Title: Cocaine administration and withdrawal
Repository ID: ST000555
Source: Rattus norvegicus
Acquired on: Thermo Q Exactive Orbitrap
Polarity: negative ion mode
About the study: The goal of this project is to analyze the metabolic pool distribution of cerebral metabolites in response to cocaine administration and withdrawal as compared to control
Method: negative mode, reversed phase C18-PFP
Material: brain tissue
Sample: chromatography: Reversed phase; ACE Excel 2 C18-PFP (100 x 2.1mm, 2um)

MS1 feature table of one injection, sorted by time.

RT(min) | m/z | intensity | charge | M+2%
1.54 | 535.0 | 4.5e5 | 1 | 4
1.54 | 802.9 | 2.5e5 | 1 | -
1.54 | 802.3 | 6.1e4 | - | -
1.54 | 135.0 | 5.3e4 | 1 | -
1.55 | 275.1 | 7.8e4 | 1 | 5
1.55 | 697.0 | 6.9e4 | 1 | 9
1.56 | 283.1 | 1.2e5 | - | -
1.56 | 429.2 | 1.2e5 | 1 | -
1.57 | 380.2 | 1.7e5 | 1 | 4
1.58 | 282.1 | 7.3e5 | - | -
1.58 | 170.0 | 9.8e4 | - | -
1.58 | 565.1 | 7.9e4 | 1 | -
1.58 | 848.0 | 6.6e4 | 1 | -
1.59 | 203.0 | 7.6e4 | 1 | 9
1.59 | 412.2 | 7.6e4 | 1 | 7
1.64 | 274.1 | 7.9e4 | 1 | -
1.64 | 344.0 | 4.4e4 | 1 | -
1.65 | 210.0 | 1.4e5 | 1 | 2
1.66 | 176.1 | 4.7e4 | 1 | -
1.67 | 933.4 | 7.5e4 | 1 | 14
1.68 | 400.2 | 3.9e4 | 1 | -
1.69 | 369.1 | 2.2e5 | 1 | 3
1.69 | 738.9 | 4.0e4 | 1 | -
1.70 | 238.0 | 7.0e4 | 1 | -
1.70 | 976.4 | 5.3e4 | 1 | 20
1.70 | 257.0 | 4.0e4 | - | -
1.73 | 410.2 | 7.7e4 | 1 | -
1.74 | 416.2 | 9.4e4 | 1 | 10
1.74 | 719.4 | 5.4e4 | 1 | 9
1.75 | 267.1 | 5.9e4 | 1 | 8
1.75 | 279.1 | 5.2e4 | 1 | -
1.75 | 208.1 | 4.8e4 | 1 | -
1.76 | 426.1 | 5.7e4 | 1 | -
1.77 | 369.2 | 2.6e5 | 1 | 3
1.77 | 661.9 | 5.1e4 | 1 | 15
1.78 | 292.1 | 7.3e5 | 1 | 2
1.78 | 585.0 | 7.0e5 | 1 | 6
1.78 | 207.1 | 1.8e5 | - | -
1.79 | 281.1 | 5.6e4 | 1 | -
1.82 | 233.0 | 3.7e5 | 1 | 6
1.82 | 243.1 | 4.9e4 | 1 | 8
1.83 | 296.1 | 1.0e5 | 1 | -
1.83 | 364.2 | 7.5e4 | 1 | 9
1.84 | 759.0 | 4.7e4 | 1 | -
1.84 | 759.6 | 4.6e4 | 1 | 10
1.87 | 411.1 | 8.1e4 | 1 | 9
1.88 | 453.3 | 9.9e4 | 1 | 5
1.90 | 172.1 | 9.7e5 | 1 | 1
1.90 | 171.1 | 5.4e4 | - | -
1.90 | 188.1 | 6.7e4 | 1 | 5
1.91 | 549.2 | 8.5e4 | 1 | -
1.92 | 164.0 | 1.1e6 | 1 | 1
1.92 | 369.1 | 7.5e4 | 1 | 7
1.93 | 274.0 | 7.8e5 | 1 | 7
1.95 | 217.0 | 4.4e4 | - | -
1.96 | 222.0 | 4.5e4 | 1 | -
1.97 | 266.1 | 5.7e4 | 1 | 10
1.98 | 823.2 | 4.4e4 | 1 | 8
2.00 | 345.1 | 1.4e5 | 1 | 8
2.00 | 694.6 | 1.3e5 | 1 | -
2.04 | 173.0 | 1.1e5 | 1 | 8
2.04 | 235.1 | 1.7e5 | 1 | 3
2.05 | 518.2 | 3.2e5 | 1 | 6
2.05 | 258.0 | 1.4e5 | 1 | -
2.05 | 777.1 | 6.5e4 | 1 | 13
2.05 | 754.1 | 5.6e4 | 1 | 14
2.07 | 680.3 | 4.2e4 | 1 | -
2.08 | 766.1 | 4.5e4 | 1 | -
2.09 | 653.0 | 4.3e4 | 1 | 10
2.10 | 188.0 | 4.8e5 | 1 | 1
2.10 | 326.1 | 2.6e5 | 1 | 4
2.10 | 515.0 | 1.5e5 | 1 | 4
2.10 | 144.1 | 6.2e4 | 1 | -
2.11 | 212.0 | 4.3e4 | 1 | 12
2.12 | 518.3 | 8.9e4 | 1 | 9
2.13 | 683.0 | 1.1e5 | 1 | 11
2.13 | 875.0 | 7.4e4 | 1 | 14
2.13 | 644.9 | 6.0e4 | - | -
2.13 | 943.9 | 4.2e4 | 1 | 25
2.13 | 356.2 | 2.4e6 | 1 | 3
2.13 | 712.9 | 1.4e6 | 1 | 9
2.13 | 712.3 | 1.9e5 | - | -
2.13 | 751.9 | 5.2e4 | 1 | -
2.13 | 194.2 | 4.8e4 | - | -
2.13 | 796.0 | 4.3e4 | 1 | -
2.14 | 208.1 | 2.8e6 | 1 | 2
2.14 | 564.9 | 7.6e5 | 1 | 8
2.14 | 395.2 | 9.3e4 | 1 | -
2.15 | 417.1 | 4.9e5 | 1 | 9
2.15 | 207.2 | 3.0e5 | - | -
2.15 | 416.2 | 2.2e5 | - | -
2.15 | 573.9 | 1.6e5 | 1 | -
2.15 | 722.1 | 1.4e5 | 1 | -
2.15 | 564.1 | 1.1e5 | - | -
2.15 | 648.4 | 4.2e4 | 1 | 25
2.15 | 365.1 | 3.6e5 | 1 | 4
2.15 | 559.9 | 7.6e4 | 1 | -
2.15 | 573.2 | 5.6e4 | - | -
2.16 | 412.1 | 2.9e5 | 1 | 6
2.16 | 569.0 | 1.3e5 | 1 | 7
2.16 | 411.2 | 8.9e4 | - | -
2.16 | 549.1 | 5.7e4 | 1 | -
2.16 | 568.3 | 4.3e4 | - | -
2.16 | 638.4 | 3.9e4 | 1 | -
2.17 | 203.1 | 2.3e6 | 1 | 1
2.17 | 407.0 | 7.0e5 | 1 | 4
2.17 | 544.1 | 3.1e5 | 1 | 6
2.17 | 339.9 | 5.3e4 | 1 | -
2.17 | 500.3 | 4.2e4 | 1 | 10
2.17 | 272.1 | 1.5e5 | 1 | 6
2.17 | 633.3 | 1.0e5 | 1 | 25
2.17 | 429.2 | 9.3e4 | 1 | 6
2.17 | 427.1 | 9.1e4 | 1 | -
2.17 | 839.1 | 6.5e4 | 1 | 18
2.19 | 222.0 | 4.2e4 | 1 | -
2.22 | 356.1 | 2.8e5 | 1 | -
2.22 | 712.8 | 6.4e4 | 1 | -
2.22 | 830.2 | 6.3e4 | 1 | -
2.23 | 416.1 | 3.9e4 | 1 | -
2.26 | 249.1 | 1.8e5 | 1 | 4
2.28 | 701.7 | 1.6e5 | 1 | 2
2.29 | 194.1 | 5.1e5 | 1 | 1
2.29 | 389.0 | 3.9e4 | 1 | 10
2.31 | 815.7 | 1.8e5 | 1 | 3
2.31 | 550.4 | 4.5e4 | 1 | -
2.39 | 765.7 | 4.2e4 | 1 | -
2.39 | 444.2 | 9.4e4 | 1 | 6
2.39 | 269.1 | 4.5e4 | 1 | -
2.42 | 851.1 | 8.5e4 | 1 | 11
2.43 | 224.0 | 7.8e4 | - | -
2.44 | 231.1 | 1.3e5 | 1 | -
2.46 | 879.7 | 9.0e4 | 1 | 5
2.50 | 380.1 | 4.0e4 | 1 | 7
2.53 | 822.7 | 1.8e5 | - | -
2.54 | 144.0 | 4.0e4 | 1 | -
2.55 | 915.2 | 6.2e4 | 1 | 8
2.57 | 309.0 | 4.6e4 | 1 | 9
2.60 | 414.2 | 2.4e5 | 1 | 5
2.60 | 225.2 | 5.3e4 | - | -
2.63 | 858.2 | 1.1e5 | 1 | 5
2.63 | 389.1 | 2.1e5 | 1 | 10
2.63 | 751.1 | 5.3e4 | 1 | 5
2.66 | 886.8 | 1.7e5 | 1 | -
2.68 | 422.1 | 6.2e4 | - | -
2.71 | 446.3 | 4.1e4 | 1 | 13
2.72 | 814.9 | 1.2e5 | 1 | 12
2.73 | 414.1 | 3.2e5 | 1 | 5
2.73 | 187.0 | 1.3e5 | 1 | 6
2.75 | 823.2 | 5.6e4 | 1 | 28
2.76 | 400.2 | 7.1e5 | 1 | 4
2.76 | 801.0 | 2.3e5 | 1 | 13
2.76 | 922.2 | 6.7e4 | 1 | -
2.83 | 996.9 | 8.6e4 | - | -
2.83 | 739.2 | 9.9e4 | 1 | 4
2.89 | 198.0 | 4.5e6 | 1 | 28
2.89 | 396.9 | 1.1e6 | 1 | -
2.89 | 398.9 | 6.9e5 | 1 | 23
2.89 | 419.1 | 1.2e5 | 1 | -
2.89 | 821.0 | 9.2e4 | 1 | -
2.89 | 818.9 | 7.6e4 | 1 | -
2.89 | 421.2 | 6.3e4 | - | -
2.89 | 823.0 | 4.1e4 | 1 | -
2.89 | 471.2 | 1.5e5 | 1 | 9
2.89 | 428.3 | 5.5e4 | 1 | 15
2.89 | 620.2 | 5.3e4 | 1 | -
2.89 | 618.2 | 4.3e4 | 1 | -
2.91 | 736.0 | 8.3e4 | 1 | -
2.91 | 738.1 | 4.6e4 | 1 | -
2.92 | 605.9 | 1.2e5 | 1 | -
2.92 | 537.1 | 8.8e4 | 1 | 17
2.92 | 898.1 | 7.5e4 | 1 | -
2.92 | 371.1 | 5.1e4 | 1 | -
2.92 | 607.9 | 4.9e4 | 1 | -
2.93 | 360.1 | 5.3e5 | 1 | -
2.93 | 245.1 | 2.6e5 | 1 | 2
2.93 | 362.1 | 1.8e5 | 1 | 4
2.93 | 783.3 | 4.5e4 | 1 | 15
2.94 | 720.9 | 3.2e5 | 1 | -
2.94 | 723.0 | 2.0e5 | 1 | 23
2.94 | 743.2 | 4.6e4 | 1 | -
2.94 | 745.2 | 4.2e4 | 1 | -
2.95 | 888.8 | 6.4e4 | 1 | -
2.96 | 991.3 | 4.1e4 | - | -
2.98 | 736.0 | 7.7e4 | 1 | -
3.00 | 255.1 | 6.8e5 | 1 | 2
3.00 | 751.0 | 2.4e5 | 1 | 24
3.00 | 375.2 | 6.3e4 | 1 | -
3.00 | 704.9 | 4.7e4 | 1 | -
3.00 | 773.1 | 4.1e4 | 1 | 21
3.01 | 350.1 | 5.5e4 | 1 | 5
3.06 | 531.0 | 4.2e4 | 1 | 13
3.07 | 265.1 | 2.5e5 | 1 | 7
3.08 | 970.3 | 1.8e5 | 1 | 5
3.08 | 981.2 | 4.0e4 | 1 | -
3.09 | 293.1 | 1.2e5 | 1 | 8
3.12 | 242.0 | 8.4e5 | 1 | -
3.12 | 244.0 | 7.7e5 | 1 | 1
3.12 | 484.8 | 1.7e5 | - | -
3.12 | 488.7 | 1.5e5 | 1 | -
3.12 | 226.0 | 1.1e5 | 1 | -
